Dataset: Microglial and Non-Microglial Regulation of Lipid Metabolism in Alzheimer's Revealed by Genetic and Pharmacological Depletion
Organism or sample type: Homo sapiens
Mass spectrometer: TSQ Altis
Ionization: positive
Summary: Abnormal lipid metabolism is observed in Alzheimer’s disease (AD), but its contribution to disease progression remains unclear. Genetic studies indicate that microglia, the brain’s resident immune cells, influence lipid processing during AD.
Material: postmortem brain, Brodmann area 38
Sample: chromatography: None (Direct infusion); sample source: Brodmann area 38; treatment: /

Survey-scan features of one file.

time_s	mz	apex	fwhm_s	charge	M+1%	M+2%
6	434.7	3.5e4	6	-	-	-
6	482.7	3.5e4	4	-	-	-
10	487.4	7.1e4	7	-	-	-
12	543.6	7.8e4	7	-	-	-
12	458.5	4.6e4	5	-	-	-
14	358.1	6.2e4	11	-	-	-
14	435.9	4.7e4	9	-	-	-
17	410.7	5.8e4	7	-	-	-
18	436.5	2.7e4	10	-	-	-
18	513.8	7.3e4	9	-	-	-
19	388.6	6.2e4	5	-	-	-
20	440.7	5.4e4	5	-	-	-
21	465.8	7.1e4	6	-	-	-
22	490.6	4.9e4	8	-	-	-
23	521.6	7.0e4	5	-	-	-
24	474.0	6.4e4	6	-	-	-
24	475.5	3.9e4	7	-	-	-
26	477.4	6.0e4	6	-	-	-
27	466.5	7.0e4	4	-	-	-
28	510.7	2.3e4	6	-	-	-
30	470.2	6.4e4	3	-	-	-
30	400.5	6.8e4	11	-	-	-
32	260.1	7.8e4	3	-	-	-
33	407.9	6.4e4	9	-	-	-
33	487.8	4.7e4	9	-	-	-
35	490.5	6.2e4	7	-	-	-
35	470.3	6.2e4	5	-	-	-
36	533.9	7.3e4	6	-	-	-
38	539.6	3.2e4	7	-	-	-
38	495.8	3.7e4	4	-	-	-
39	426.2	7.3e4	4	-	-	-
40	401.8	3.4e4	6	-	-	-
41	475.9	7.8e4	4	-	-	-
41	470.9	7.7e4	10	-	-	-
41	468.2	7.4e4	5	-	-	-
41	440.2	6.6e4	4	-	-	-
41	462.3	4.5e4	8	-	-	-
41	491.8	3.8e4	7	-	-	-
41	446.6	3.4e4	6	-	-	-
42	503.9	4.8e4	6	-	-	-
43	540.6	7.6e4	3	-	-	-
43	510.8	3.8e4	6	-	-	-
44	444.0	7.6e4	2	-	-	-
44	546.0	6.1e4	4	-	-	-
44	308.1	5.8e4	6	-	-	-
44	446.1	5.7e4	4	-	-	-
45	401.2	7.8e4	5	-	-	-
45	402.2	7.3e4	3	-	-	-
45	390.1	6.6e4	5	-	-	-
45	398.2	6.0e4	5	-	-	-
45	436.1	5.3e4	3	-	-	-
45	480.3	4.6e4	4	-	-	-
45	454.5	4.6e4	5	-	-	-
46	417.2	7.5e4	4	-	-	-
46	342.2	7.1e4	6	-	-	-
46	431.4	6.9e4	4	-	-	-
46	488.6	2.8e4	4	-	-	-
47	543.5	6.6e4	5	-	-	-
49	491.9	2.2e4	7	-	-	-
50	497.8	7.8e4	5	-	-	-
50	316.1	5.8e4	3	-	-	-
50	482.5	3.5e4	7	-	-	-
51	292.3	2.3e4	6	-	-	-
52	498.3	7.5e4	5	-	-	-
52	422.6	4.4e4	6	-	-	-
52	440.7	4.3e4	5	-	-	-
54	356.0	3.1e4	5	-	-	-
55	503.8	4.2e4	10	-	-	-
58	374.2	7.8e4	3	-	-	-
58	316.2	5.7e4	3	-	-	-
59	476.0	5.3e4	4	-	-	-
